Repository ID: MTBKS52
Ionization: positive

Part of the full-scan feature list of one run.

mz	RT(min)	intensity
286.905	15.03	2.2e1
485.283	15.04	6.6e1
592.572	15.04	3.4e1
494.471	15.04	2.9e1
1025.469	15.04	2.5e1
156.990	15.04	2.2e1
607.589	15.04	2.0e1
449.261	15.04	7.0e1
608.603	15.04	4.3e1
559.383	15.04	2.5e1
646.628	15.04	2.4e1
976.566	15.04	2.3e1
244.886	15.04	2.2e1
674.653	15.04	2.0e1
991.532	15.05	4.9e1
641.123	15.05	3.7e1
610.613	15.05	2.3e1
621.258	15.06	5.9e1
991.542	15.06	5.0e1
539.196	15.06	5.0e1
594.592	15.06	4.2e1
620.601	15.06	3.2e1
682.152	15.06	2.7e1
662.642	15.06	2.5e1
648.632	15.06	2.3e1
110.016	15.06	2.0e1
713.474	15.07	5.6e1
730.498	15.07	5.0e1
510.495	15.07	3.9e1
599.418	15.07	3.2e1
506.463	15.07	3.1e1
596.603	15.07	3.0e1
385.196	15.07	2.6e1
684.151	15.07	2.5e1
970.559	15.07	2.4e1
588.537	15.07	2.1e1
639.133	15.07	2.1e1
627.344	15.07	2.0e1
543.201	15.08	7.8e1
580.576	15.08	3.8e1
357.297	15.08	3.3e1
632.600	15.08	3.2e1
506.258	15.08	2.1e1
550.532	15.09	4.3e1
101.506	15.09	4.1e1
101.008	15.09	3.7e1
142.992	15.09	3.7e1
304.971	15.09	3.6e1
992.542	15.09	3.6e1
580.202	15.09	3.5e1
582.228	15.09	3.2e1
468.274	15.09	2.6e1
509.491	15.09	2.1e1
630.578	15.09	2.1e1
615.405	15.09	2.0e1
314.273	15.09	9.4e1
291.266	15.09	5.9e1
265.251	15.09	3.9e1
616.566	15.09	2.3e1
523.498	15.09	2.0e1
975.555	15.10	6.1e1
566.554	15.10	3.7e1
602.559	15.11	3.1e1
1025.465	15.11	2.7e1
239.232	15.11	2.6e1
662.648	15.11	2.5e1
578.552	15.12	4.5e1
353.262	15.12	4.1e1
622.611	15.12	3.9e1
559.381	15.12	3.6e1
564.542	15.13	4.1e1
554.422	15.13	3.5e1
580.193	15.13	3.2e1
100.958	15.13	3.0e1
546.507	15.13	2.9e1
765.514	15.13	2.4e1
1013.547	15.13	2.2e1
167.987	15.13	2.0e1
140.994	15.14	8.7e1
165.991	15.14	5.5e1
538.524	15.14	5.0e1
182.960	15.14	4.6e1
537.512	15.14	2.6e1
468.448	15.14	2.1e1
509.266	15.15	3.9e1
512.510	15.15	3.4e1
609.198	15.15	2.4e1
482.473	15.15	3.2e1
658.621	15.15	2.4e1
110.017	15.15	2.1e1
606.583	15.16	4.3e1
548.519	15.16	3.6e1
617.412	15.16	3.4e1
709.110	15.16	2.1e1
100.010	15.17	6.2e1
186.981	15.17	5.8e1
678.466	15.17	5.5e1
449.268	15.17	4.2e1
574.531	15.17	3.3e1
641.130	15.17	3.2e1
